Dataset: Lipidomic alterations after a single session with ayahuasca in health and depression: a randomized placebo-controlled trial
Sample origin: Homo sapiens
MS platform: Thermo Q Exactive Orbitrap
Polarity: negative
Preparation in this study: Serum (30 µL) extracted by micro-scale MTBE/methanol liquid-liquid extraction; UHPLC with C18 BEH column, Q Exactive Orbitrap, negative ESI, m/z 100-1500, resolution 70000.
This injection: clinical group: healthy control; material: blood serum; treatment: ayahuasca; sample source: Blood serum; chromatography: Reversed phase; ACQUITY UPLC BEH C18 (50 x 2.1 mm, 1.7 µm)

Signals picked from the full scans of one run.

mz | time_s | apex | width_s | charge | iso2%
327.1449 | 609 | 1.4e5 | 8 | - | -
301.1660 | 609 | 2.3e5 | 20 | - | -
257.1396 | 609 | 2.1e5 | 17 | - | -
283.1915 | 609 | 2.1e5 | 9 | - | -
445.2438 | 609 | 1.9e5 | 29 | - | -
225.1133 | 609 | 1.4e5 | 20 | - | -
215.1287 | 609 | 1.3e5 | 6 | - | -
389.0767 | 610 | 3.4e5 | 35 | - | -
141.0114 | 610 | 2.8e5 | 10 | - | -
300.0808 | 610 | 2.6e5 | 28 | - | -
828.2828 | 610 | 2.3e5 | 14 | - | -
733.5665 | 610 | 2.1e5 | 13 | - | -
180.0666 | 610 | 1.9e5 | 11 | - | -
665.5829 | 610 | 1.6e5 | 4 | - | -
173.0819 | 610 | 1.4e5 | 48 | - | -
126.9051 | 610 | 1.4e5 | 7 | - | -
561.3263 | 611 | 3.3e5 | 19 | - | -
377.0038 | 611 | 2.6e5 | 17 | - | -
300.2627 | 611 | 1.9e5 | 3 | - | -
341.2332 | 611 | 1.9e5 | 4 | - | -
327.2541 | 611 | 1.8e5 | 22 | - | -
361.1870 | 611 | 1.8e5 | 17 | - | -
766.3425 | 611 | 1.8e5 | 11 | - | -
825.3082 | 611 | 1.6e5 | 9 | - | -
363.0425 | 611 | 1.3e5 | 9 | - | -
441.0184 | 611 | 1.3e5 | 9 | - | -
217.0137 | 612 | 3.4e5 | 6 | - | -
389.1817 | 612 | 2.0e5 | 8 | - | -
842.5829 | 612 | 1.8e5 | 8 | - | -
391.3058 | 612 | 1.8e5 | 5 | - | -
192.1394 | 612 | 1.6e5 | 14 | - | -
651.2457 | 612 | 1.3e5 | 4 | - | -
407.2827 | 612 | 1.7e5 | 10 | - | -
141.0921 | 612 | 1.5e5 | 27 | - | -
112.9824 | 612 | 1.2e5 | 6 | - | -
213.0257 | 613 | 3.6e5 | 79 | - | -
495.3398 | 613 | 2.2e5 | 13 | - | -
211.1339 | 613 | 1.9e5 | 12 | - | -
750.3043 | 613 | 1.5e5 | 6 | - | -
665.6097 | 614 | 1.9e5 | 4 | - | -
465.5762 | 614 | 1.5e5 | 9 | - | -
141.0232 | 614 | 3.1e5 | 7 | - | -
501.4161 | 614 | 2.4e5 | 4 | - | -
449.0982 | 614 | 2.3e5 | 30 | - | -
635.3250 | 614 | 1.5e5 | 8 | - | -
268.9015 | 614 | 1.5e5 | 12 | - | -
319.0338 | 615 | 2.5e5 | 30 | - | -
169.9288 | 615 | 2.0e5 | 9 | - | -
684.5979 | 616 | 2.8e5 | 20 | - | -
375.2936 | 616 | 2.4e5 | 37 | - | -
364.8892 | 617 | 2.5e5 | 14 | - | -
403.1972 | 617 | 1.8e5 | 27 | - | -
200.1738 | 617 | 1.6e5 | 14 | - | -
409.4051 | 617 | 3.1e5 | 34 | - | -
465.4312 | 617 | 2.2e5 | 27 | - | -
301.0777 | 617 | 2.0e5 | 9 | - | -
317.1970 | 617 | 1.9e5 | 18 | - | -
421.2997 | 617 | 1.8e5 | 6 | - | -
538.3919 | 617 | 1.6e5 | 8 | - | -
203.9908 | 618 | 3.2e5 | 60 | - | -
744.2959 | 618 | 1.9e5 | 7 | - | -
259.1189 | 618 | 1.9e5 | 33 | - | -
346.8783 | 618 | 1.7e5 | 6 | - | -
394.9790 | 619 | 4.4e5 | 74 | - | -
243.1237 | 619 | 2.3e5 | 12 | - | -
140.9723 | 619 | 1.7e5 | 97 | - | -
330.9471 | 620 | 2.4e5 | 25 | - | -
371.8685 | 620 | 2.2e5 | 5 | - | -
201.0769 | 620 | 2.2e5 | 21 | - | -
353.3427 | 620 | 1.8e5 | 12 | - | -
597.2179 | 620 | 1.7e5 | 5 | - | -
430.8519 | 620 | 1.4e5 | 6 | - | -
228.0454 | 620 | 3.1e5 | 24 | - | -
490.8185 | 620 | 2.2e5 | 5 | - | -
487.2902 | 620 | 1.8e5 | 7 | - | -
203.9826 | 620 | 1.6e5 | 9 | - | -
512.8556 | 621 | 2.6e5 | 31 | - | -
325.3112 | 621 | 2.4e5 | 16 | - | -
369.3012 | 621 | 2.2e5 | 23 | - | -
393.2679 | 621 | 2.1e5 | 13 | - | -
239.1287 | 621 | 2.0e5 | 33 | - | -
350.9478 | 621 | 2.0e5 | 8 | - | -
217.1081 | 621 | 1.9e5 | 27 | - | -
431.0297 | 621 | 1.9e5 | 13 | - | -
331.1764 | 621 | 1.8e5 | 9 | - | -
392.8933 | 621 | 1.4e5 | 10 | - | -
314.9806 | 622 | 3.2e5 | 38 | - | -
313.9311 | 622 | 2.6e5 | 15 | - | -
235.9536 | 622 | 3.8e5 | 31 | - | -
644.3574 | 622 | 2.6e5 | 21 | - | -
383.9836 | 622 | 2.5e5 | 8 | - | -
675.3472 | 622 | 2.3e5 | 3 | - | -
216.9180 | 622 | 2.1e5 | 24 | - | -
375.2027 | 622 | 2.0e5 | 9 | - | -
287.9116 | 622 | 1.9e5 | 11 | - | -
441.0180 | 622 | 1.8e5 | 7 | - | -
391.3057 | 622 | 1.8e5 | 7 | - | -
386.9829 | 622 | 1.5e5 | 5 | - | -
141.0110 | 623 | 4.3e5 | 9 | - | -
264.1607 | 623 | 3.1e5 | 9 | - | -
327.1807 | 623 | 2.8e5 | 23 | - | -
259.1550 | 623 | 2.4e5 | 10 | - | -
435.8614 | 623 | 2.1e5 | 9 | - | -
253.2173 | 623 | 2.1e5 | 4 | - | -
331.1399 | 623 | 2.1e5 | 34 | - | -
389.1817 | 623 | 1.8e5 | 10 | - | -
204.0001 | 623 | 1.6e5 | 6 | - | -
350.8502 | 624 | 3.5e5 | 35 | - | -
572.8237 | 624 | 2.3e5 | 6 | - | -
382.9155 | 624 | 2.2e5 | 11 | - | -
174.9925 | 624 | 2.2e5 | 11 | - | -
495.3367 | 624 | 2.0e5 | 3 | - | -
973.7841 | 624 | 3.5e5 | 4 | - | -
453.2985 | 624 | 2.9e5 | 7 | - | -
870.6137 | 624 | 1.9e5 | 8 | - | -
304.9642 | 625 | 3.2e5 | 14 | - | -
157.0506 | 625 | 1.9e5 | 14 | - | -
401.9997 | 625 | 1.6e5 | 8 | - | -
312.8991 | 626 | 3.7e5 | 24 | - | -
224.0234 | 626 | 3.0e5 | 14 | - | -
290.8835 | 626 | 2.9e5 | 39 | - | -
376.8913 | 626 | 2.7e5 | 21 | - | -
563.2837 | 626 | 2.6e5 | 5 | - | -
224.9931 | 626 | 2.4e5 | 14 | - | -
639.2651 | 626 | 2.3e5 | 9 | - | -
373.0105 | 626 | 2.2e5 | 11 | - | -
156.9985 | 626 | 2.2e5 | 19 | - | -
534.8212 | 626 | 2.1e5 | 9 | - | -
828.2822 | 626 | 2.0e5 | 6 | - | -
141.0226 | 627 | 4.2e5 | 21 | - | -
695.6300 | 627 | 3.9e5 | 7 | - | -
819.3133 | 627 | 3.8e5 | 10 | - | -
300.9123 | 627 | 3.2e5 | 27 | - | -
353.9295 | 627 | 3.0e5 | 11 | - | -
359.1712 | 627 | 3.0e5 | 27 | - | -
759.5652 | 627 | 2.5e5 | 10 | - | -
371.8684 | 627 | 2.4e5 | 4 | - | -
557.3002 | 627 | 2.3e5 | 6 | - | -
415.8873 | 627 | 2.2e5 | 5 | - | -
229.1078 | 627 | 2.2e5 | 5 | - | -
635.3249 | 627 | 3.9e5 | 13 | - | -
156.9441 | 627 | 3.6e5 | 44 | - | -
661.6136 | 627 | 3.1e5 | 6 | - | -
200.9452 | 627 | 2.8e5 | 27 | - | -
457.9990 | 627 | 2.6e5 | 19 | - | -
686.5689 | 627 | 2.6e5 | 14 | - | -
345.1556 | 627 | 2.4e5 | 9 | - | -
403.2337 | 627 | 2.2e5 | 14 | - | -
203.9826 | 627 | 2.1e5 | 4 | - | -
765.3411 | 628 | 3.8e5 | 20 | - | -
766.3422 | 628 | 3.5e5 | 8 | - | -
472.9169 | 628 | 3.5e5 | 39 | - | -
572.8765 | 628 | 3.3e5 | 35 | - | -
592.9215 | 628 | 2.6e5 | 22 | - | -
257.1032 | 628 | 2.0e5 | 18 | - | -
537.6791 | 628 | 1.9e5 | 15 | - | -
314.9155 | 629 | 4.5e5 | 18 | - | -
428.9153 | 629 | 3.9e5 | 42 | - | -
563.2754 | 629 | 3.4e5 | 9 | - | -
241.1446 | 629 | 2.6e5 | 30 | - | -
671.2963 | 629 | 2.5e5 | 5 | - | -
413.2214 | 629 | 2.5e5 | 6 | - | -
478.9339 | 630 | 4.1e5 | 39 | - | -
465.5756 | 630 | 2.1e5 | 8 | - | -
211.1339 | 630 | 2.1e5 | 14 | - | -
360.0170 | 630 | 2.0e5 | 7 | - | -
456.9344 | 630 | 2.0e5 | 5 | - | -
284.0305 | 630 | 4.2e5 | 44 | - | -
537.3812 | 630 | 4.1e5 | 28 | - | -
636.3256 | 630 | 2.7e5 | 4 | - | -
271.1190 | 630 | 2.3e5 | 31 | - | -
203.0295 | 630 | 1.8e5 | 5 | - | -
256.9460 | 631 | 4.2e5 | 41 | - | -
598.3515 | 631 | 3.5e5 | 25 | - | -
334.9385 | 631 | 2.7e5 | 31 | - | -
252.9787 | 631 | 2.6e5 | 6 | - | -
124.8492 | 631 | 2.0e5 | 11 | - | -
520.2419 | 632 | 4.5e5 | 28 | - | -
663.6298 | 632 | 4.2e5 | 15 | - | -
667.3166 | 632 | 4.0e5 | 23 | - | -
634.3284 | 632 | 3.5e5 | 14 | - | -
316.9245 | 632 | 3.1e5 | 13 | - | -
301.0108 | 632 | 2.9e5 | 22 | - | -
478.9857 | 632 | 2.8e5 | 31 | - | -
547.2611 | 632 | 2.5e5 | 34 | - | -
408.8699 | 632 | 4.5e5 | 27 | - | -
496.8907 | 632 | 3.8e5 | 36 | - | -
733.5663 | 632 | 3.2e5 | 15 | - | -
209.9342 | 632 | 3.0e5 | 17 | - | -
418.9548 | 632 | 3.0e5 | 11 | - | -
534.8218 | 632 | 3.0e5 | 11 | - | -
442.9800 | 632 | 2.6e5 | 31 | - | -
358.9621 | 632 | 2.3e5 | 6 | - | -
396.9829 | 633 | 3.7e5 | 50 | - | -
526.3318 | 633 | 3.7e5 | 18 | - | -
950.6100 | 633 | 3.5e5 | 16 | - | -
354.9256 | 633 | 2.7e5 | 16 | - | -
216.9181 | 633 | 2.4e5 | 8 | - | -
733.3161 | 633 | 1.7e5 | 3 | - | -
621.4738 | 634 | 4.3e5 | 10 | - | -
